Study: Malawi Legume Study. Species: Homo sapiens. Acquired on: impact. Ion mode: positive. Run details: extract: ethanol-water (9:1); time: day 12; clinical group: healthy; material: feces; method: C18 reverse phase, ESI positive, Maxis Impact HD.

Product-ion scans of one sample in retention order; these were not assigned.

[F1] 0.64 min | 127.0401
mass/charge	Height
84.961	74
95.008	6
97.032	10
100.010	6
102.972	10
109.034	14
109.070	8
117.011	6
120.981	13
127.040	100

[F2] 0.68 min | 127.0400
mass/charge	Height
84.959	74
102.971	11
117.006	9
127.039	100

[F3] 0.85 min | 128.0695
mass/charge	Height
82.068	41
110.013	42
118.967	39
128.069	100

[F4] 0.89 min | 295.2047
mass/charge	Height
83.086	10
107.048	9
147.148	14
148.042	12
196.919	11
206.123	40
207.088	14
283.049	10
293.156	14
295.202	100

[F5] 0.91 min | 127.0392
mass/charge	Height
84.957	32
102.970	11
103.005	12
116.025	11
120.982	9
122.024	9
127.039	100

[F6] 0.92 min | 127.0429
mass/charge	Height
82.065	17
84.045	4
84.959	54
120.978	4
127.041	100

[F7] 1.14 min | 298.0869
mass/charge	Height
81.070	11
118.089	9
118.922	10
136.063	100
137.062	10
149.060	8
206.111	10
207.120	33
236.132	15
296.204	41

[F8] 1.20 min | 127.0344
mass/charge	Height
84.958	100
85.965	23
88.022	28
97.990	16
102.967	73
103.975	21
120.980	28

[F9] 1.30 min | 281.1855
mass/charge	Height
83.031	40
86.100	33
122.030	28
137.060	100
178.888	33
222.105	34
230.042	30
238.962	35
239.962	28
265.258	45

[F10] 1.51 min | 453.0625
mass/charge	Height
140.069	19
162.056	25
220.030	18
230.042	17
238.039	16
254.033	19
256.053	18
264.015	24
282.030	100
352.048	13

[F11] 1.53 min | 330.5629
mass/charge	Height
149.061	13
162.056	100
163.059	14
190.052	24
208.061	37
238.040	14
256.051	18
264.018	18
282.029	51
283.036	18

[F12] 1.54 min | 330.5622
mass/charge	Height
149.061	13
162.055	100
190.052	18
208.062	36
210.048	16
228.056	12
238.040	19
264.021	24
282.030	62
300.041	21

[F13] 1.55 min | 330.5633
mass/charge	Height
162.055	100
163.058	15
190.051	34
192.034	13
208.060	24
220.028	17
256.048	28
264.017	17
282.029	57
300.040	18

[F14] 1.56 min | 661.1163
mass/charge	Height
162.056	23
208.060	22
238.039	25
246.008	13
264.022	23
273.026	17
282.030	65
453.063	100
454.062	26
471.071	38

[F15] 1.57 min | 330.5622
mass/charge	Height
162.056	100
163.059	9
190.049	17
208.060	64
220.027	10
238.038	15
254.033	10
256.051	10
264.019	15
282.026	50

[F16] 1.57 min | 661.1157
mass/charge	Height
162.057	11
202.015	14
208.063	16
238.042	12
264.019	30
273.028	10
282.029	61
453.061	100
454.065	19
471.074	30

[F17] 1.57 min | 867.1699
mass/charge	Height
246.005	9
264.022	26
282.028	54
300.038	16
453.061	100
454.064	35
471.068	42
472.079	11
660.118	34
661.115	11

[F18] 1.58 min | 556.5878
mass/charge	Height
162.052	17
190.050	24
202.017	21
208.062	100
209.060	25
264.023	30
273.020	26
282.029	28
453.061	45
510.021	18

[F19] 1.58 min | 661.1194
mass/charge	Height
162.054	9
208.061	26
220.026	6
252.023	7
264.020	18
265.022	9
282.029	63
453.061	100
454.065	26
471.071	37

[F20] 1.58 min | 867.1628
mass/charge	Height
246.009	9
264.019	12
282.028	46
300.038	6
453.060	100
454.064	23
471.070	51
472.078	8
660.116	20
661.120	11

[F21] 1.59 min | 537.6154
mass/charge	Height
162.055	100
190.052	12
208.062	69
282.024	35
283.017	13
329.043	12
331.069	36
453.008	14
453.063	54
471.078	25

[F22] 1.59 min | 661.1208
mass/charge	Height
208.059	27
209.063	8
246.008	7
264.020	13
282.030	33
283.035	6
453.061	100
454.064	20
471.072	39
472.071	7

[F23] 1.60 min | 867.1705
mass/charge	Height
238.039	5
256.046	6
264.018	10
282.029	40
300.042	10
453.062	100
454.070	23
471.073	43
660.118	30
661.107	7

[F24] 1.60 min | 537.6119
mass/charge	Height
162.055	99
190.054	15
208.061	100
238.036	24
282.027	31
300.041	18
453.062	95
454.066	16
471.071	34
472.078	23

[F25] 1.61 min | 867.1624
mass/charge	Height
256.052	7
264.018	22
282.028	38
300.038	12
453.061	100
454.061	28
471.071	44
472.070	10
660.116	40
661.114	15

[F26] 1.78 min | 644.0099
mass/charge	Height
319.923	11
414.703	10
422.232	12
438.150	10
465.280	11
486.021	12
529.142	13
531.893	9
536.447	14
644.009	100

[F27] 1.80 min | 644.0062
mass/charge	Height
132.042	8
319.184	8
372.418	9
376.930	10
381.058	8
531.919	8
546.795	9
562.172	8
628.666	12
644.010	100

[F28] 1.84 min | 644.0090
mass/charge	Height
140.072	12
292.035	9
307.075	11
413.398	10
478.522	11
481.974	10
506.317	11
517.571	10
551.644	11
644.009	100

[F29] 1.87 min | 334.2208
mass/charge	Height
120.078	43
127.045	25
149.061	100
165.166	36
188.177	35
228.051	26
264.283	39
275.180	92
285.008	27
300.077	35

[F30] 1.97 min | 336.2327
mass/charge	Height
86.038	26
206.121	52
236.779	20
245.962	21
263.934	22
297.916	21
304.852	24
309.906	25
319.199	25
336.230	100

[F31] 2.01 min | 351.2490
mass/charge	Height
90.866	21
128.045	20
129.099	20
137.067	20
206.118	100
265.813	20
304.897	20
321.197	20
349.150	27
351.251	57

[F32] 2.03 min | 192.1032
mass/charge	Height
93.031	6
103.955	5
121.060	4
132.088	4
135.040	4
150.079	4
167.974	6
174.124	7
188.053	5
192.105	100

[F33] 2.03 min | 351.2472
mass/charge	Height
173.031	6
206.120	100
206.769	10
207.120	18
289.972	11
309.013	6
317.141	7
333.222	7
349.184	8
351.249	49

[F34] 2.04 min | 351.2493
mass/charge	Height
107.045	9
173.139	11
185.170	10
206.118	100
207.121	20
228.030	10
262.044	7
273.915	7
347.421	9
351.253	37

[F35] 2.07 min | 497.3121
mass/charge	Height
129.139	12
203.107	8
215.027	8
264.998	9
276.001	8
303.169	10
377.259	17
396.022	8
452.844	9
497.312	100

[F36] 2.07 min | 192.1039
mass/charge	Height
119.054	8
135.048	21
139.974	5
146.058	6
146.957	9
150.098	16
156.027	9
167.978	8
174.091	7
192.102	100

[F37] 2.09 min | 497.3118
mass/charge	Height
107.049	11
204.110	16
275.177	11
360.227	19
362.247	23
377.245	18
378.268	12
383.247	10
435.239	11
497.315	100

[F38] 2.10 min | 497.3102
mass/charge	Height
129.139	11
178.908	9
255.080	8
358.098	11
377.250	8
378.878	9
387.163	9
399.074	9
452.670	8
497.312	100

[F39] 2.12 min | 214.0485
mass/charge	Height
84.962	20
99.985	8
125.965	8
158.995	7
173.114	6
186.893	6
190.007	7
192.019	7
209.010	9
214.049	100

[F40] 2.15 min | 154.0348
mass/charge	Height
129.028	27
129.056	25
131.083	30
131.980	59
140.038	26
143.030	24
151.037	29
154.035	100

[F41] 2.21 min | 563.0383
mass/charge	Height
156.013	14
188.073	4
271.031	13
290.023	4
293.017	100
294.024	11
295.013	10
312.026	6
345.002	6
555.217	5

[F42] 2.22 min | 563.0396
mass/charge	Height
266.035	3
271.034	4
290.145	3
293.014	100
294.017	24
295.014	13
311.026	10
450.981	3
451.179	3
485.524	3

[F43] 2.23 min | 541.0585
mass/charge	Height
156.012	56
158.007	7
271.033	100
272.009	5
272.036	19
273.031	9
343.050	5
354.993	5
363.005	5
486.969	6

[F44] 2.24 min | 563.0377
mass/charge	Height
116.076	5
123.062	6
271.035	22
291.004	6
293.015	100
294.016	29
311.035	11
320.886	6
374.966	6
496.458	9

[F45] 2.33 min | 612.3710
mass/charge	Height
118.086	100
160.992	10
225.091	11
367.951	12
452.252	13
483.054	13
495.289	23
496.291	15
519.104	11
612.377	18

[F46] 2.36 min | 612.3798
mass/charge	Height
118.086	100
119.071	8
119.092	10
247.954	7
301.157	8
473.524	8
495.297	37
498.296	8
501.701	9
612.383	21

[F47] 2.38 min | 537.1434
mass/charge	Height
205.019	20
223.029	64
224.031	8
241.039	72
242.043	8
259.051	15
371.081	82
372.082	21
389.092	100
390.094	21

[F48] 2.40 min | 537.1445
mass/charge	Height
187.011	8
205.019	27
206.021	6
223.028	58
241.039	84
242.045	9
371.080	70
372.085	17
389.093	100
390.095	20

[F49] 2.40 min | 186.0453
mass/charge	Height
107.047	16
109.069	8
121.064	100
122.070	7
144.044	7
149.060	91
151.063	5
165.042	6
177.028	11
186.046	21

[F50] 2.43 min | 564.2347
mass/charge	Height
145.030	13
177.056	100
178.060	19
250.151	13
267.166	40
268.176	12
293.145	11
443.218	52
444.223	31
482.776	12

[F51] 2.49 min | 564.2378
mass/charge	Height
145.030	32
177.055	100
178.064	12
267.171	38
268.186	11
293.152	12
443.216	79
444.219	12
520.771	10
564.237	22

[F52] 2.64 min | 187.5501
mass/charge	Height
84.033	10
120.014	10
133.050	9
133.070	16
134.019	11
139.039	62
140.044	14
164.987	10
176.043	100
185.049	40

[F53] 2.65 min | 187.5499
mass/charge	Height
104.076	11
109.071	11
122.041	7
133.066	13
139.039	19
140.046	9
151.114	7
165.980	10
176.041	100
185.044	10

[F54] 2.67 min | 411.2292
mass/charge	Height
149.050	4
158.015	5
206.117	75
207.121	18
274.743	4
275.176	100
276.179	18
365.024	4
409.144	6
411.227	22

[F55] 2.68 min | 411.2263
mass/charge	Height
107.050	3
147.986	3
149.059	4
206.119	59
207.120	7
234.990	2
275.176	100
276.176	13
409.166	3
411.229	57

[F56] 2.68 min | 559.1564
mass/charge	Height
162.055	100
163.059	21
187.103	11
190.050	25
208.060	43
209.067	13
269.105	9
349.673	9
352.102	40
559.150	16

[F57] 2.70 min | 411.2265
mass/charge	Height
149.059	5
206.118	100
207.115	5
275.129	5
275.178	74
276.178	24
277.188	4
370.884	4
409.177	7
411.229	35

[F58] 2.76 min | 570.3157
mass/charge	Height
205.133	19
277.194	14
360.227	16
383.103	17
421.975	14
424.745	20
495.126	16
534.988	14
535.603	13
570.319	100

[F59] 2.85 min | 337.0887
mass/charge	Height
85.101	38
86.095	49
104.972	38
117.034	38
120.080	87
166.088	100
172.114	33
227.078	55
316.150	33
332.240	37

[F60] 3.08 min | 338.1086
mass/charge	Height
81.068	24
124.078	22
136.078	23
164.073	38
182.080	100
183.089	22
207.081	16
288.150	16
323.155	17
338.108	90
